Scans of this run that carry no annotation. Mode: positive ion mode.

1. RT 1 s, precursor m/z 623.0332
>33% | 540.0057, 623.0332, 477.9902, 558.0166
8-33% | 393.9684, 455.9865, 475.9922, 413.9765, 415.9700, 331.9529

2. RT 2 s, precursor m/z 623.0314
>33% | 540.0051, 623.0324, 477.9888, 558.0184
8-33% | 393.9689, 475.9954, 455.9857, 413.9785, 415.9716, 331.9507

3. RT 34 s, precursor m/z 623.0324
>33% | 540.0055, 623.0321, 477.9886
8-33% | 558.0181, 475.9941, 393.9712, 455.9866, 331.9525, 413.9771, 415.9710

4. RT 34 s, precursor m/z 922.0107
>33% | 922.0244
8-33% | 301.1392
<8% | 789.9954, 622.0330, 565.9402, 335.0374, 488.7088, 677.9443, 419.9964, 428.9415

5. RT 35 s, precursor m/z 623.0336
>33% | 540.0060, 623.0317, 477.9879, 558.0149
8-33% | 393.9699, 475.9917, 455.9903, 413.9773, 415.9705, 331.9506

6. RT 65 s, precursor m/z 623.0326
>33% | 540.0058, 623.0336, 477.9880, 558.0155
8-33% | 475.9948, 393.9675, 455.9877, 413.9778, 415.9720, 541.0087

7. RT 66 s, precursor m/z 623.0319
>33% | 623.0312, 540.0054, 477.9883
8-33% | 558.0189, 475.9930, 393.9701, 455.9883, 415.9743, 413.9758, 541.0104

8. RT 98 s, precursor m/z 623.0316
>33% | 540.0057, 623.0312, 477.9897, 558.0178
8-33% | 475.9935, 393.9701, 455.9875, 413.9763, 415.9705, 541.0110

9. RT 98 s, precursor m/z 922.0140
>33% | 922.0186
8-33% | 301.1475
<8% | 301.1260, 789.9966, 644.0381

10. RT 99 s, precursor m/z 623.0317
>33% | 540.0062, 623.0327, 477.9886, 558.0171
8-33% | 393.9669, 475.9907, 455.9870, 415.9716, 413.9756, 541.0087

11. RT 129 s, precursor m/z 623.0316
>33% | 540.0042, 623.0329, 477.9882
8-33% | 558.0150, 475.9952, 393.9659, 455.9860, 415.9724, 413.9716, 331.9510

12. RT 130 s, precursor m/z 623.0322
>33% | 540.0061, 623.0318, 477.9898, 558.0150
8-33% | 393.9716, 475.9940, 455.9885, 415.9708, 413.9773, 541.0072

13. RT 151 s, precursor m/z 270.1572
>33% | 270.1594
8-33% | 268.1422
<8% | 214.0990, 100.9883, 180.0334, 242.9493, 259.1143, 187.0875

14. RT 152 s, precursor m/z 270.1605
>33% | 270.1609
8-33% | 268.1443, 254.1323
<8% | 225.1310, 228.1143, 200.0694, 239.0934, 151.1277, 243.1514, 161.0917

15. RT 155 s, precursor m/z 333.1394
>33% | 273.1223
8-33% | 227.1072, 255.1125, 315.1300, 274.1098, 245.1296, 273.0742
<8% | 275.1015, 256.1063, 228.1270

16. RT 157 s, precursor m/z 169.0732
>33% | 169.0730
8-33% | 115.0516
<8% | 102.9168, 117.0560, 150.9680

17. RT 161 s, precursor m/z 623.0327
>33% | 540.0050, 623.0321, 477.9915
8-33% | 558.0182, 475.9925, 393.9674, 455.9856, 413.9772, 541.0085, 331.9527

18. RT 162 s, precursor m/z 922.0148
>33% | 922.0106, 301.0718
8-33% | 302.0739
<8% | 677.9600, 226.0216, 622.0237, 789.9749, 301.0029, 715.9326, 811.9646

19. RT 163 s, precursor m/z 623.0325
>33% | 540.0065, 623.0323, 477.9878, 558.0164
8-33% | 475.9926, 455.9864, 393.9718, 413.9753, 331.9531, 415.9745

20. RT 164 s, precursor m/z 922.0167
>33% | 922.0049, 301.0712
8-33% | 302.0735
<8% | 303.0627, 790.0228, 622.0272, 302.1595, 399.1262, 845.0994, 303.0985

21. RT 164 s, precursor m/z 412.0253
>33% | 223.0587, 300.0417, 191.0314, 332.0704
8-33% | 207.0606, 332.0154, 333.0654
<8% | 207.0097, 224.0583, 159.0347

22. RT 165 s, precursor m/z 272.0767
>33% | 270.0402, 125.0021, 164.0587, 171.0620, 257.0690, 180.0634, 265.0298, 191.0240, 190.0038, 221.9730

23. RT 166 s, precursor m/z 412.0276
>33% | 223.0587, 300.0429, 332.0690, 191.0317
8-33% | 333.0723, 239.0389, 175.0371, 301.0484, 207.0074, 224.0617

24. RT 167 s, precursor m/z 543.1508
>33% | 315.0756, 298.0096, 314.0724
8-33% | 283.0558, 440.0763, 330.0286, 282.1013, 499.1606, 191.0706, 316.0745

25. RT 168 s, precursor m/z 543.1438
>33% | 315.0785, 298.0086, 314.0714, 440.0848
8-33% | 316.0629, 283.0508, 330.0339, 297.0623, 499.1650, 191.0661

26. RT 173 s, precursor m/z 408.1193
>33% | 255.1117, 256.0978
8-33% | 283.1095, 240.0902, 227.1187, 268.0888, 257.1075, 266.0832, 284.0949, 228.1046

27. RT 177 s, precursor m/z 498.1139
>33% | 197.0780
8-33% | 277.0332, 196.0712, 234.0788, 154.0548
<8% | 198.0842, 151.0731, 283.0200, 249.1158, 300.0559

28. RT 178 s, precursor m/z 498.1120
>33% | 197.0803
8-33% | 277.0354, 126.0227, 198.0824, 154.0631
<8% | 151.0753, 234.0770, 149.0305, 205.0932, 276.9911

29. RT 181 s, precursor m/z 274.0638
>33% | 274.0637, 165.0523
8-33% | 133.0588, 166.0546, 125.0081
<8% | 199.9858, 266.0268, 148.0499, 184.0695, 166.0346

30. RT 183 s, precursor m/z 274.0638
>33% | 274.0645, 165.0517
8-33% | 133.0613, 166.0542, 149.0641, 191.0124, 265.0292, 105.0366
<8% | 164.0520, 243.0609

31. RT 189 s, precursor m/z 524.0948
>33% | 348.0629, 316.0387
8-33% | 349.0687, 317.0424
<8% | 350.0458, 349.0281, 207.0675, 316.9961, 318.0303, 147.9977

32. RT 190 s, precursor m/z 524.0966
>33% | 348.0631, 316.0378
8-33% | 349.0662, 317.0435
<8% | 350.0593, 316.9969, 315.9643, 318.0418, 318.0237, 207.0631

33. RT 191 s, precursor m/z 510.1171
>33% | 348.0630, 316.0363
8-33% | 349.0688, 317.0358
<8% | 350.0692, 318.0200, 175.0336, 383.2169, 347.0520, 147.0412

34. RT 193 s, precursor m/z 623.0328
>33% | 540.0054, 623.0338, 477.9888, 558.0172
8-33% | 393.9705, 475.9928, 455.9879, 413.9725, 331.9511, 541.0101

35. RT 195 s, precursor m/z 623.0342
>33% | 623.0323, 540.0075, 477.9883
8-33% | 558.0196, 475.9947, 393.9688, 455.9909, 413.9803, 541.0136, 331.9552

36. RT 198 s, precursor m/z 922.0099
>33% | 922.0114
<8% | 814.0981, 790.0099, 283.1079, 343.1469, 390.1492, 889.2084, 522.1261, 730.1393

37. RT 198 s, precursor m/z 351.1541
>33% | 256.0944, 255.1087, 228.1006, 241.0937, 284.0959
8-33% | 283.1087, 229.0890, 242.1059, 273.1278, 200.1100

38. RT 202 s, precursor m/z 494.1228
>33% | 191.0662, 332.0687, 300.0421
8-33% | 333.0739, 159.0407, 347.0396, 192.0700, 283.0999, 255.1119
<8% | 301.0465

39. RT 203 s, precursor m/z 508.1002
>33% | 191.0671, 332.0687, 207.0650
8-33% | 300.0419, 348.0605, 333.0679, 316.0431, 159.0370, 192.0769, 316.0182

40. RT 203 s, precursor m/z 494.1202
>33% | 191.0672, 332.0686, 255.1133
8-33% | 300.0427, 192.0739, 241.0945, 283.1067, 274.0666, 301.1115
<8% | 316.0764

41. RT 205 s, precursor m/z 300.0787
>33% | 165.0505, 258.0719
8-33% | 207.0628, 181.0286, 133.0607, 149.0557, 255.1013, 228.0987
<8% | 166.0517, 241.0955

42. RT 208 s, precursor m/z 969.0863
>33% | 622.0287, 348.0655
8-33% | 338.0505, 349.0658, 316.0359, 350.0665, 339.0528, 623.0276, 317.0386, 356.0508

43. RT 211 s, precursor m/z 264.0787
>33% | 241.0641, 226.0722, 95.0585, 240.0538, 221.9743, 126.0244, 185.0963, 197.0390, 242.0721
8-33% | 242.0491

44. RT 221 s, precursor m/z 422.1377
>33% | 227.1181, 269.1284
8-33% | 255.1133, 212.0960, 228.1195, 297.1393, 253.1227, 269.0610
<8% | 345.0753, 179.1065

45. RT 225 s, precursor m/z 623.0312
>33% | 540.0065, 623.0342, 477.9894, 558.0166
8-33% | 475.9934, 393.9708, 455.9853, 541.0104, 413.9738, 415.9716

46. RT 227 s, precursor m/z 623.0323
>33% | 540.0061, 623.0330, 558.0175, 477.9901
8-33% | 393.9666, 475.9982, 413.9770, 415.9734, 541.0082, 455.9831

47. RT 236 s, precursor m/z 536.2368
>33% | 148.0010, 536.2333
8-33% | 518.2289, 484.2437, 502.2686, 502.2294, 462.2726, 337.2332, 520.2614, 485.2579

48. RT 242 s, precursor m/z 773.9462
>33% | 462.2653, 480.2760
8-33% | 463.2684, 498.2863, 337.2505, 481.2786, 516.2967, 499.2906, 464.2677
<8% | 338.2547

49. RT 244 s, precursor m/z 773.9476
>33% | 462.2657, 480.2762
8-33% | 463.2690, 498.2870, 337.2507, 481.2803, 516.2971, 464.2666, 499.2906
<8% | 338.2549

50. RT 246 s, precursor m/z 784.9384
>33% | 538.2805, 462.2665, 480.2782
8-33% | 539.2831, 463.2686, 498.2890, 520.2712, 337.2509, 481.2822, 540.2875

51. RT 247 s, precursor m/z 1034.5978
>33% | 462.2657, 480.2755, 498.2866
8-33% | 463.2686, 481.2791, 516.2966, 337.2507, 499.2896, 464.2668, 1031.5922

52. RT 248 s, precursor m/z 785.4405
>33% | 538.2793, 462.2661, 480.2763, 539.2863
8-33% | 463.2688, 520.2682, 498.2879, 337.2513, 481.2823, 516.3000

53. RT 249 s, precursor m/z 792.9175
>33% | 462.2649
8-33% | 480.2757, 463.2703, 337.2515, 498.2839, 538.2834, 481.2798, 500.2162, 464.2661
<8% | 518.2209

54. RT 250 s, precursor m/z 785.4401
>33% | 538.2794, 462.2660, 480.2761, 539.2825
8-33% | 463.2689, 498.2882, 520.2700, 337.2482, 481.2783, 540.2756

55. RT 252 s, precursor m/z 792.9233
>33% | 462.2647, 480.2757
8-33% | 463.2680, 538.2767, 337.2497, 498.2874, 481.2788, 500.2097, 464.2701
<8% | 275.1027

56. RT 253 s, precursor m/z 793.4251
>33% | 462.2665, 480.2753, 463.2691
8-33% | 337.2527, 538.2796, 498.2888, 481.2821, 500.2169, 554.2457, 338.2487

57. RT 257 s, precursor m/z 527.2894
>33% | 462.2662, 148.0036, 337.2540, 520.2692, 484.2462, 502.2583
8-33% | 413.2649, 463.2726, 338.2537, 480.2773

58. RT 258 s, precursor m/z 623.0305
>33% | 623.0328, 540.0064, 477.9883, 558.0177
8-33% | 393.9707, 455.9881, 475.9925, 413.9761, 415.9710, 541.0106

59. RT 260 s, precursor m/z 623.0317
>33% | 540.0052, 623.0323, 477.9898, 558.0133
8-33% | 475.9938, 393.9706, 455.9861, 413.9764, 331.9531, 415.9686

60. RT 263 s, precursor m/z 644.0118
>33% | 554.2399, 572.2578
8-33% | 555.2468, 573.2595, 554.1383, 556.2449
<8% | 208.0667, 572.2039, 171.1129, 214.0597

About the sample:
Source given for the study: animalia
MS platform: maXis
Preparation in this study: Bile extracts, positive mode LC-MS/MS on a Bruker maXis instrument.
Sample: material: bile; method: positive mode LC-MS/MS, maXis
Title: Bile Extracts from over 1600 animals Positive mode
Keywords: Bile Acids, Animals, Bile Salts
